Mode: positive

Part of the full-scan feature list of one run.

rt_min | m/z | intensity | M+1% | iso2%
16.99 | 249.160 | 3.1e1 | - | -
16.99 | 1276.805 | 2.8e1 | - | -
16.99 | 557.424 | 2.0e1 | - | -
17.00 | 240.229 | 6.4e1 | - | -
17.00 | 392.289 | 6.4e1 | - | -
17.00 | 254.242 | 5.9e1 | - | -
17.00 | 193.157 | 5.3e1 | - | -
17.00 | 975.473 | 5.0e1 | 57 | 33
17.00 | 587.478 | 2.9e1 | - | -
17.00 | 221.172 | 2.9e1 | - | -
17.00 | 627.508 | 2.5e1 | - | -
17.01 | 284.173 | 7.4e1 | - | -
17.01 | 650.618 | 6.6e1 | - | -
17.01 | 1895.970 | 3.4e1 | - | -
17.01 | 342.267 | 3.2e1 | - | -
17.01 | 268.257 | 4.8e1 | - | -
17.01 | 211.166 | 3.7e1 | - | -
17.02 | 1029.496 | 2.8e1 | - | -
17.02 | 625.500 | 2.7e1 | - | -
17.02 | 700.614 | 2.5e1 | - | -
17.02 | 888.456 | 2.4e1 | - | -
17.02 | 684.596 | 2.3e1 | - | -
17.03 | 654.555 | 2.3e1 | - | -
17.04 | 536.474 | 5.3e1 | - | -
17.04 | 1021.556 | 2.0e1 | - | -
17.04 | 393.285 | 1.6e1 | - | -
17.05 | 603.510 | 5.3e1 | - | -
17.05 | 915.385 | 4.7e1 | - | -
17.05 | 595.548 | 4.0e1 | - | -
17.05 | 1067.480 | 3.9e1 | - | -
17.05 | 471.302 | 2.6e1 | - | -
17.05 | 965.521 | 2.0e1 | - | -
17.05 | 619.395 | 1.9e1 | - | -
17.06 | 652.620 | 5.1e1 | - | -
17.06 | 617.525 | 3.9e1 | - | -
17.06 | 659.580 | 3.6e1 | - | -
17.06 | 705.624 | 2.9e1 | - | -
17.06 | 182.187 | 2.9e1 | - | -
17.06 | 1024.548 | 2.4e1 | - | -
17.06 | 102.091 | 1.9e1 | - | -
17.06 | 869.384 | 1.7e1 | - | -
17.06 | 457.289 | 1.6e1 | - | -
17.06 | 897.391 | 1.6e1 | - | -
17.06 | 584.479 | 1.5e1 | - | -
17.07 | 688.617 | 6.1e1 | - | -
17.07 | 664.619 | 5.9e1 | - | -
17.07 | 854.401 | 5.6e1 | - | -
17.07 | 588.504 | 5.2e1 | - | -
17.07 | 586.493 | 3.7e1 | - | -
17.07 | 663.604 | 3.7e1 | - | -
17.07 | 551.496 | 3.1e1 | - | -
17.07 | 1001.401 | 2.4e1 | - | -
17.07 | 921.357 | 2.2e1 | - | -
17.07 | 748.707 | 1.9e1 | - | -
17.07 | 518.441 | 1.9e1 | - | -
17.07 | 514.501 | 1.5e1 | - | -
17.07 | 103.961 | 1.5e1 | - | -
17.07 | 593.531 | 6.0e1 | - | -
17.07 | 854.386 | 5.5e1 | 44 | -
17.07 | 600.503 | 4.7e1 | - | -
17.07 | 570.450 | 3.3e1 | - | -
17.07 | 916.375 | 3.1e1 | - | -
17.07 | 391.262 | 3.0e1 | - | -
17.07 | 867.368 | 2.2e1 | - | -
17.07 | 685.598 | 1.5e1 | - | -
17.08 | 564.502 | 7.6e1 | - | -
17.08 | 582.551 | 7.5e1 | - | -
17.08 | 144.988 | 5.4e1 | - | -
17.08 | 526.499 | 5.0e1 | - | -
17.08 | 273.160 | 4.8e1 | - | -
17.08 | 496.455 | 3.6e1 | - | -
17.08 | 586.477 | 3.4e1 | - | -
17.08 | 368.371 | 3.3e1 | - | -
17.08 | 539.506 | 3.1e1 | - | -
17.08 | 533.457 | 2.5e1 | - | -
17.08 | 545.442 | 2.5e1 | - | -
17.09 | 568.535 | 8.0e1 | - | -
17.09 | 522.465 | 5.0e1 | - | -
17.09 | 656.557 | 4.9e1 | - | -
17.09 | 619.559 | 4.2e1 | - | -
17.09 | 718.667 | 3.6e1 | - | -
17.09 | 724.638 | 3.0e1 | - | -
17.09 | 740.637 | 2.7e1 | - | -
17.09 | 149.936 | 1.6e1 | - | -
17.10 | 590.519 | 7.3e1 | - | -
17.10 | 644.572 | 6.3e1 | - | -
17.10 | 702.623 | 4.6e1 | - | -
17.10 | 695.447 | 4.3e1 | - | -
17.10 | 643.541 | 3.5e1 | - | -
17.11 | 634.582 | 8.3e1 | 63 | -
17.11 | 709.457 | 8.3e1 | - | -
17.11 | 616.535 | 7.0e1 | - | -
17.11 | 621.565 | 6.6e1 | - | -
17.11 | 602.522 | 6.4e1 | - | -
17.11 | 413.247 | 6.2e1 | - | -
17.11 | 614.496 | 5.3e1 | - | -
17.11 | 686.610 | 4.2e1 | - | -
17.11 | 631.544 | 4.0e1 | - | -
17.11 | 625.592 | 3.9e1 | - | -
17.11 | 670.575 | 3.6e1 | - | -
17.11 | 421.300 | 3.5e1 | - | -
17.11 | 615.521 | 3.4e1 | - | -
17.11 | 680.655 | 3.3e1 | - | -
17.11 | 665.438 | 2.9e1 | - | -
17.11 | 860.521 | 1.7e1 | - | -
17.11 | 507.439 | 1.6e1 | - | -
17.12 | 664.407 | 6.4e1 | - | -
17.12 | 623.574 | 5.7e1 | - | -
17.12 | 672.587 | 5.0e1 | - | -
17.12 | 742.435 | 4.6e1 | - | -
17.12 | 572.475 | 3.3e1 | - | -
17.12 | 399.290 | 3.1e1 | - | -
17.12 | 537.478 | 3.0e1 | - | -
17.12 | 859.538 | 2.4e1 | - | -
17.12 | 827.342 | 2.1e1 | - | -
17.12 | 747.475 | 5.1e1 | - | -
17.12 | 612.583 | 4.5e1 | - | -
17.12 | 569.540 | 4.1e1 | - | -
17.12 | 520.445 | 3.8e1 | - | -
17.12 | 508.448 | 3.7e1 | - | -
17.12 | 558.449 | 3.1e1 | - | -
17.12 | 731.649 | 1.7e1 | - | -
17.13 | 442.278 | 8.5e1 | - | -
17.13 | 605.538 | 6.1e1 | - | -
17.13 | 540.506 | 6.0e1 | - | -
17.13 | 652.620 | 5.7e1 | - | -
17.13 | 702.632 | 4.3e1 | - | -
17.13 | 629.543 | 4.2e1 | - | -
17.13 | 553.510 | 3.8e1 | - | -
17.13 | 598.575 | 3.5e1 | - | -
17.13 | 717.639 | 2.7e1 | - | -
17.13 | 725.616 | 1.7e1 | - | -
17.13 | 802.715 | 1.6e1 | - | -
17.14 | 602.514 | 6.2e1 | - | -
17.14 | 593.541 | 6.0e1 | - | -
17.14 | 637.596 | 5.6e1 | - | -
17.14 | 611.572 | 5.0e1 | - | -
17.14 | 665.622 | 3.9e1 | - | -
17.14 | 535.468 | 3.5e1 | - | -
17.14 | 585.474 | 3.3e1 | - | -
17.14 | 427.278 | 2.3e1 | - | -
17.14 | 543.420 | 1.7e1 | - | -
17.15 | 604.538 | 8.5e1 | - | -
17.15 | 590.524 | 8.0e1 | - | -
17.15 | 676.625 | 7.1e1 | - | -
17.15 | 666.626 | 6.8e1 | - | -
17.15 | 684.157 | 5.4e1 | - | -
17.15 | 649.588 | 5.0e1 | - | -
17.15 | 560.475 | 4.5e1 | - | -
17.15 | 627.520 | 3.8e1 | - | -
17.15 | 738.629 | 2.5e1 | - | -
17.15 | 544.430 | 1.9e1 | - | -
17.15 | 698.160 | 1.8e1 | - | -
17.15 | 713.634 | 1.8e1 | - | -
17.15 | 217.096 | 1.7e1 | - | -
17.16 | 552.511 | 8.3e1 | - | -
17.16 | 265.953 | 7.7e1 | - | -
17.16 | 660.592 | 7.7e1 | - | -
17.16 | 658.580 | 6.5e1 | - | -
17.16 | 653.595 | 5.1e1 | - | -
17.16 | 555.515 | 4.2e1 | - | -
17.16 | 689.113 | 2.5e1 | - | -
17.16 | 102.098 | 1.6e1 | - | -
17.17 | 664.617 | 7.9e1 | - | -
17.17 | 554.523 | 7.9e1 | - | -
17.17 | 550.500 | 7.2e1 | - | -
17.17 | 523.459 | 4.0e1 | - | -
17.17 | 659.568 | 3.6e1 | - | -
17.17 | 691.613 | 3.2e1 | - | -
17.17 | 735.664 | 2.3e1 | - | -
17.17 | 607.397 | 1.9e1 | - | -
17.17 | 687.153 | 1.7e1 | - | -
17.17 | 723.634 | 1.5e1 | - | -
17.18 | 853.398 | 6.4e1 | - | -
17.18 | 595.545 | 5.8e1 | - | -
17.18 | 689.614 | 4.4e1 | - | -
17.18 | 599.484 | 3.6e1 | - | -
17.18 | 566.850 | 2.1e1 | - | -
17.18 | 571.545 | 1.7e1 | - | -
17.18 | 634.825 | 1.6e1 | - | -
17.18 | 676.613 | 7.4e1 | - | -
17.18 | 548.477 | 5.7e1 | - | -
17.18 | 561.473 | 4.2e1 | - | -
17.18 | 508.459 | 3.9e1 | - | -
17.18 | 685.156 | 3.8e1 | - | -
17.18 | 640.521 | 3.7e1 | - | -
17.18 | 523.466 | 3.4e1 | - | -
17.18 | 729.679 | 2.1e1 | - | -
17.19 | 652.610 | 7.1e1 | - | -
17.19 | 678.624 | 7.0e1 | - | -
17.19 | 524.479 | 6.2e1 | - | -
17.19 | 597.578 | 3.8e1 | - | -
17.19 | 362.911 | 2.9e1 | - | -
17.19 | 795.442 | 2.9e1 | - | -
17.19 | 514.502 | 1.9e1 | - | -
17.20 | 421.303 | 8.2e1 | - | -
17.20 | 644.561 | 6.8e1 | - | -
17.20 | 638.614 | 6.7e1 | - | -
17.20 | 536.479 | 6.6e1 | - | -
17.20 | 399.299 | 3.8e1 | - | -
17.20 | 182.191 | 3.4e1 | - | -
17.20 | 304.964 | 3.0e1 | - | -
17.20 | 742.660 | 2.8e1 | - | -
17.20 | 509.442 | 2.5e1 | - | -
17.20 | 530.808 | 1.7e1 | - | -
17.20 | 414.260 | 1.5e1 | - | -
17.21 | 632.570 | 8.4e1 | - | -
17.21 | 572.478 | 5.0e1 | - | -
17.21 | 584.557 | 4.7e1 | - | -
17.21 | 718.644 | 4.4e1 | - | -
17.21 | 570.555 | 4.4e1 | - | -
17.21 | 535.460 | 2.8e1 | - | -
17.21 | 671.593 | 2.8e1 | - | -
17.21 | 215.123 | 2.6e1 | - | -
17.21 | 544.448 | 2.5e1 | - | -
17.22 | 616.525 | 7.2e1 | - | -
17.22 | 581.534 | 5.9e1 | - | -
17.22 | 567.521 | 5.8e1 | - | -
17.22 | 673.596 | 3.7e1 | - | -
17.22 | 585.461 | 3.1e1 | - | -
17.22 | 478.413 | 1.9e1 | - | -
17.23 | 602.516 | 8.3e1 | 62 | -
17.23 | 704.630 | 4.8e1 | - | -
17.23 | 583.563 | 4.7e1 | - | -
17.23 | 611.575 | 3.5e1 | - | -
17.23 | 506.432 | 2.8e1 | - | -
17.23 | 660.587 | 7.5e1 | 66 | -
17.23 | 540.504 | 6.9e1 | - | -
17.23 | 597.570 | 5.0e1 | - | -
17.23 | 933.446 | 4.6e1 | - | -
17.23 | 641.517 | 3.7e1 | - | -
17.23 | 498.479 | 2.7e1 | 48 | -
17.23 | 103.962 | 1.7e1 | - | -
17.24 | 638.598 | 7.0e1 | - | -
17.24 | 619.549 | 6.0e1 | - | -
17.24 | 617.534 | 5.5e1 | - | -
17.24 | 663.612 | 4.9e1 | - | -
17.24 | 569.543 | 4.4e1 | - | -
17.24 | 512.488 | 4.2e1 | - | -
17.24 | 730.648 | 3.6e1 | - | -
17.24 | 557.442 | 2.6e1 | - | -
17.24 | 533.444 | 2.0e1 | - | -
17.25 | 550.494 | 7.7e1 | - | -
17.25 | 591.522 | 5.8e1 | - | -
17.25 | 443.303 | 5.5e1 | - | -
17.25 | 589.500 | 4.8e1 | - | -
17.25 | 670.572 | 4.6e1 | - | -
17.25 | 668.572 | 4.0e1 | - | -
17.25 | 712.607 | 3.2e1 | - | -
17.25 | 750.687 | 2.0e1 | - | -
17.25 | 124.089 | 1.5e1 | - | -
17.25 | 741.622 | 1.5e1 | - | -
17.26 | 576.507 | 8.0e1 | - | -
17.26 | 674.601 | 6.9e1 | 63 | -
17.26 | 562.492 | 6.9e1 | - | -
17.26 | 688.608 | 6.0e1 | - | -
17.26 | 659.571 | 5.8e1 | - | -
17.26 | 643.542 | 3.6e1 | - | -
17.26 | 215.118 | 2.9e1 | - | -
17.27 | 618.557 | 8.3e1 | - | -
17.27 | 538.500 | 6.9e1 | - | -
17.27 | 605.530 | 6.1e1 | - | -
17.27 | 700.615 | 5.1e1 | - | -
17.27 | 399.296 | 4.6e1 | - | -
17.27 | 537.875 | 2.5e1 | - | -
17.27 | 605.859 | 1.8e1 | - | -
17.28 | 664.607 | 8.0e1 | - | -
17.28 | 706.643 | 6.0e1 | - | -
17.28 | 621.559 | 5.0e1 | - | -
17.28 | 549.478 | 4.4e1 | - | -
17.28 | 600.490 | 4.3e1 | - | -
17.28 | 469.896 | 3.7e1 | - | -
17.28 | 571.452 | 2.9e1 | - | -
17.28 | 699.601 | 2.8e1 | - | -
17.28 | 492.418 | 2.5e1 | - | -
17.28 | 758.682 | 2.0e1 | - | -
17.28 | 638.607 | 7.6e1 | - | -
17.28 | 672.583 | 6.3e1 | - | -
17.28 | 686.593 | 5.2e1 | - | -
17.28 | 512.472 | 4.3e1 | - | -
17.28 | 520.459 | 2.8e1 | - | -
17.28 | 482.425 | 2.5e1 | - | -
17.29 | 588.500 | 7.1e1 | - | -
17.29 | 551.495 | 4.9e1 | - | -
17.29 | 678.643 | 4.8e1 | - | -
17.29 | 598.589 | 3.1e1 | - | -
17.29 | 102.132 | 3.0e1 | - | -
17.29 | 683.580 | 2.3e1 | - | -
17.29 | 355.258 | 1.8e1 | - | -
17.30 | 660.591 | 6.6e1 | - | -
17.30 | 574.491 | 5.7e1 | - | -
17.30 | 591.521 | 5.5e1 | - | -
17.30 | 560.476 | 5.1e1 | - | -
17.30 | 546.467 | 4.5e1 | - | -
17.30 | 487.333 | 4.3e1 | - | -
17.30 | 186.146 | 2.4e1 | - | -
17.31 | 578.527 | 8.3e1 | - | -
17.31 | 595.553 | 5.1e1 | - | -
17.31 | 730.662 | 3.1e1 | - | -
17.32 | 593.536 | 7.9e1 | - | -
17.32 | 524.482 | 5.9e1 | - | -
17.32 | 656.569 | 5.5e1 | - | -
17.32 | 575.491 | 4.3e1 | - | -
17.32 | 659.584 | 4.2e1 | - | -
17.32 | 613.480 | 3.5e1 | - | -
17.32 | 533.445 | 2.9e1 | - | -
17.32 | 509.455 | 2.1e1 | - | -
17.32 | 500.471 | 2.0e1 | - | -
17.33 | 579.522 | 6.6e1 | - | -
17.33 | 614.518 | 5.3e1 | - | -
17.33 | 684.580 | 5.3e1 | - | -
17.33 | 563.493 | 4.0e1 | - | -
17.33 | 669.549 | 3.5e1 | - | -
17.33 | 673.834 | 2.3e1 | - | -
17.33 | 518.429 | 2.2e1 | - | -
17.34 | 618.548 | 8.4e1 | - | -
17.34 | 644.559 | 7.5e1 | - | -
17.34 | 601.497 | 4.3e1 | - | -
17.34 | 627.510 | 4.1e1 | - | -
17.34 | 629.531 | 3.9e1 | - | -
17.34 | 215.121 | 2.9e1 | - | -
17.34 | 679.644 | 2.7e1 | - | -
17.34 | 326.865 | 2.3e1 | - | -
17.34 | 217.098 | 1.7e1 | - | -
17.34 | 741.815 | 1.5e1 | - | -
17.34 | 630.545 | 7.6e1 | - | -
17.34 | 554.528 | 6.4e1 | - | -
17.34 | 588.508 | 6.2e1 | - | -
17.34 | 430.889 | 5.6e1 | - | -
17.34 | 649.587 | 5.4e1 | - | -
17.34 | 675.602 | 4.1e1 | - | -
17.34 | 569.537 | 3.3e1 | - | -
17.34 | 532.450 | 2.9e1 | - | -
17.35 | 676.599 | 7.1e1 | - | -
17.35 | 609.560 | 6.6e1 | - | -
17.35 | 548.479 | 5.8e1 | - | -
17.35 | 645.556 | 5.3e1 | - | -
17.35 | 600.500 | 5.0e1 | - | -
17.35 | 656.554 | 4.9e1 | - | -
17.35 | 510.463 | 4.5e1 | - | -
17.35 | 553.507 | 4.1e1 | - | -
17.35 | 482.436 | 2.3e1 | - | -
17.35 | 484.466 | 1.9e1 | - | -
17.35 | 478.405 | 1.7e1 | - | -
17.36 | 603.513 | 6.2e1 | - | -
17.36 | 959.490 | 6.2e1 | - | -
17.36 | 672.596 | 5.2e1 | - | -
17.36 | 611.583 | 4.5e1 | - | -
17.36 | 561.469 | 4.2e1 | - | -
17.36 | 547.460 | 3.8e1 | - | -
17.36 | 443.309 | 3.5e1 | - | -
17.36 | 613.496 | 3.4e1 | - | -
17.36 | 494.437 | 2.8e1 | - | -
17.37 | 129.992 | 5.3e1 | - | -
17.37 | 577.503 | 5.1e1 | - | -
17.37 | 691.632 | 4.2e1 | - | -
17.37 | 555.523 | 3.0e1 | - | -
17.37 | 541.510 | 2.4e1 | - | -
17.37 | 747.682 | 1.5e1 | - | -
17.38 | 587.479 | 4.4e1 | - | -
17.38 | 586.493 | 4.2e1 | - | -
17.38 | 433.309 | 2.8e1 | - | -
17.39 | 550.497 | 7.5e1 | - | -
17.39 | 568.541 | 7.2e1 | - | -
17.39 | 678.629 | 6.6e1 | - | -
17.39 | 534.468 | 4.9e1 | - | -
17.39 | 589.499 | 4.7e1 | - | -
17.39 | 677.613 | 4.7e1 | - | -
17.39 | 352.340 | 4.5e1 | - | -
17.39 | 512.480 | 3.2e1 | - | -
17.39 | 455.284 | 3.1e1 | - | -
17.39 | 673.845 | 2.2e1 | - | -
17.39 | 702.821 | 1.8e1 | - | -
17.39 | 647.570 | 5.2e1 | - | -
17.39 | 628.535 | 5.2e1 | - | -
17.39 | 696.615 | 4.5e1 | 47 | 108
17.39 | 716.639 | 4.0e1 | - | -
17.39 | 641.542 | 3.8e1 | - | -
17.39 | 535.458 | 3.1e1 | - | -
17.39 | 401.918 | 2.9e1 | - | -
17.39 | 495.425 | 1.9e1 | - | -
17.39 | 740.623 | 1.9e1 | - | -
17.40 | 595.551 | 6.5e1 | - | -
17.40 | 579.515 | 5.5e1 | - | -
17.40 | 686.604 | 5.1e1 | 60 | -
17.40 | 681.668 | 2.0e1 | - | -
17.41 | 635.577 | 6.6e1 | - | -
17.41 | 574.493 | 5.3e1 | - | -
17.42 | 646.582 | 7.6e1 | - | -
17.42 | 630.551 | 6.7e1 | - | -
17.42 | 574.482 | 5.8e1 | - | -
17.42 | 623.386 | 4.3e1 | - | -
17.42 | 732.663 | 3.6e1 | - | -
17.42 | 659.567 | 3.1e1 | - | -
17.43 | 676.616 | 8.0e1 | - | -
17.43 | 577.502 | 5.9e1 | - | -
17.43 | 905.449 | 5.9e1 | - | -
17.43 | 661.583 | 4.4e1 | - | -
17.43 | 537.484 | 4.0e1 | - | -
17.43 | 555.532 | 2.8e1 | - | -
